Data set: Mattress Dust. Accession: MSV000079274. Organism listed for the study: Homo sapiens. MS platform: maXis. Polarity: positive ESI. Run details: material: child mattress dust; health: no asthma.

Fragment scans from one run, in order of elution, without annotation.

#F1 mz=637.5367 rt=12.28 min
171.1366 = 9.7; 199.1685 = 7.7; 635.4783 = 6.7; 637.5362 = 100.0

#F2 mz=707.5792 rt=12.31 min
704.5063 = 13.3; 705.0074 = 10.0; 705.5095 = 6.2; 705.9985 = 3.9; 707.5789 = 100.0

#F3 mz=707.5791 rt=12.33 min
704.5052 = 13.0; 704.9992 = 7.1; 705.5129 = 6.1; 705.9920 = 4.7; 707.5779 = 100.0

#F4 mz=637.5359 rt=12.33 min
311.2986 = 5.0; 635.5103 = 5.5; 637.5347 = 100.0

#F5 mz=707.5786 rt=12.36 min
704.5041 = 8.2; 705.0080 = 8.5; 705.5068 = 5.5; 706.0090 = 4.8; 707.5770 = 100.0

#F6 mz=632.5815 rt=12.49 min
255.2325 = 14.0; 283.2632 = 100.0; 284.2687 = 14.5

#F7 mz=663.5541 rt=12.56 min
311.3001 = 4.2; 660.4855 = 2.7; 660.9675 = 4.5; 661.4777 = 2.9; 663.5532 = 100.0

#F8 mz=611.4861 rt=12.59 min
608.9393 = 6.5; 611.4863 = 100.0

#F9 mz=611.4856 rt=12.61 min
282.2786 = 4.0; 283.2645 = 5.8; 310.3125 = 4.7; 611.4843 = 100.0

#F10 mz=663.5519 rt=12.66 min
311.2893 = 2.1; 663.5522 = 100.0

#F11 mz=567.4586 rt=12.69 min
567.4587 = 100.0

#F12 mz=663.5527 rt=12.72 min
311.2914 = 7.9; 663.5518 = 100.0

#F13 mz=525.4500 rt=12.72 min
522.6046 = 4.6; 523.4328 = 16.4; 525.4499 = 100.0

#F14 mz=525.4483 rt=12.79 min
523.4340 = 10.3; 525.4478 = 100.0

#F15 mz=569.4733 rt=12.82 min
567.4532 = 5.0; 569.4718 = 100.0

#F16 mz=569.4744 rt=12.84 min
567.4586 = 4.0; 569.4749 = 100.0

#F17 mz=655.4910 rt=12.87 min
281.2477 = 4.0; 652.4965 = 5.0; 655.4893 = 100.0

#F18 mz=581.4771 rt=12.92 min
255.2354 = 4.5; 581.4772 = 100.0

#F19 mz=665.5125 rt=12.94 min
311.2948 = 72.1; 662.7796 = 38.0; 663.4622 = 48.4; 663.5557 = 100.0

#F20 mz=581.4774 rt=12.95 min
164.9209 = 5.4; 255.2347 = 6.3; 581.4755 = 100.0

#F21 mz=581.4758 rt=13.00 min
581.4760 = 100.0

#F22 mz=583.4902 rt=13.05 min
581.4737 = 17.4; 583.4901 = 100.0

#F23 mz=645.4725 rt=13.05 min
643.4873 = 47.0; 645.4736 = 100.0

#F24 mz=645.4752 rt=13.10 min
297.2812 = 5.4; 643.4922 = 37.1; 645.4755 = 100.0

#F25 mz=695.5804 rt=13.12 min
695.5829 = 100.0; 696.0038 = 4.3

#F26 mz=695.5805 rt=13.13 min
693.5695 = 4.7; 695.5821 = 100.0

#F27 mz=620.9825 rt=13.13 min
313.3056 = 100.0

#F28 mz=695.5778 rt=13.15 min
695.5762 = 100.0

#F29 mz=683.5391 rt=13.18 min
681.4970 = 8.2; 681.5592 = 5.4; 681.9686 = 5.8; 683.5381 = 100.0

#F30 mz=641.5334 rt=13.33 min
639.5161 = 13.3; 641.5336 = 100.0

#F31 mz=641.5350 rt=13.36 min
639.5150 = 2.6; 641.5361 = 100.0

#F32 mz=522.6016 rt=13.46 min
298.3504 = 3.2; 522.6015 = 100.0

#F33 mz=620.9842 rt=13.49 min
619.0955 = 100.0

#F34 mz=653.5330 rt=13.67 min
651.5474 = 4.1; 653.5339 = 100.0

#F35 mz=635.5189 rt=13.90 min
283.2591 = 3.2; 326.3055 = 4.0; 632.5529 = 2.5; 633.5474 = 9.2; 635.5197 = 100.0

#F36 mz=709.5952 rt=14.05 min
706.1537 = 6.4; 706.4836 = 6.2; 707.5746 = 11.0; 709.5967 = 100.0

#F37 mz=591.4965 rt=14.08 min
590.5883 = 4.2; 591.4953 = 100.0; 591.5845 = 5.6

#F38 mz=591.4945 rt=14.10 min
590.5954 = 5.3; 591.4935 = 100.0
